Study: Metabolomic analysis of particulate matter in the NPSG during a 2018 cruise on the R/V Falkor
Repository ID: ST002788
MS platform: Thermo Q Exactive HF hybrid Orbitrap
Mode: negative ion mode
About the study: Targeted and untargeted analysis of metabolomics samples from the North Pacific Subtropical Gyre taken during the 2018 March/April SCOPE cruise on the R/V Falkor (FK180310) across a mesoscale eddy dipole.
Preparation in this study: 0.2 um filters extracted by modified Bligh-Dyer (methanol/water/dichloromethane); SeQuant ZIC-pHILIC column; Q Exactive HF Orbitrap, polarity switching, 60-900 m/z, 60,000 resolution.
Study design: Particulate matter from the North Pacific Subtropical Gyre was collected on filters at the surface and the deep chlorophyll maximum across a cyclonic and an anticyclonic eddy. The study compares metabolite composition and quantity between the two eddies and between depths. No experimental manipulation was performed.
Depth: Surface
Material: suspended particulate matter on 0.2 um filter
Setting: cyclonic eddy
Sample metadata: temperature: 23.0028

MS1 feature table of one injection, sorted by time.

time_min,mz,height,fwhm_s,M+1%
14.71,146.071,2.4e5,7,-
14.71,97.040,2.2e5,12,-
14.71,187.062,2.2e5,5,-
14.71,116.024,1.8e5,16,-
14.71,203.093,1.6e5,9,-
14.71,252.921,1.3e5,46,-
14.71,119.060,1.1e5,9,-
14.71,96.008,1.0e5,14,-
14.73,61.005,1.3e5,18,-
14.73,171.138,8.8e4,16,-
14.74,202.073,1.6e5,10,-
14.76,227.346,1.9e5,35,-
14.78,210.908,1.2e5,22,-
14.78,101.023,1.1e5,11,-
14.78,196.927,8.6e4,16,-
14.84,60.870,5.6e5,15,-
14.84,213.149,1.6e5,13,-
14.85,68.013,6.8e5,5,-
14.85,130.040,6.5e5,4,-
14.85,163.062,6.3e5,4,-
14.85,157.051,5.8e5,4,-
14.85,121.051,5.7e5,5,-
14.85,171.067,5.6e5,4,-
14.85,159.067,5.4e5,4,-
14.85,123.055,4.8e5,4,-
14.85,82.029,4.8e5,7,-
14.85,133.051,4.7e5,4,-
14.85,150.066,4.6e5,5,-
14.85,66.009,4.6e5,6,-
14.85,107.024,4.3e5,4,-
14.85,147.067,3.9e5,4,-
14.85,110.035,3.5e5,4,-
14.85,108.019,3.5e5,4,-
14.85,186.078,3.4e5,4,-
14.85,162.066,3.4e5,5,-
14.85,189.078,3.4e5,4,-
14.85,93.008,3.1e5,5,-
14.85,175.062,3.1e5,5,-
14.85,177.078,2.9e5,4,-
14.85,116.024,2.9e5,5,-
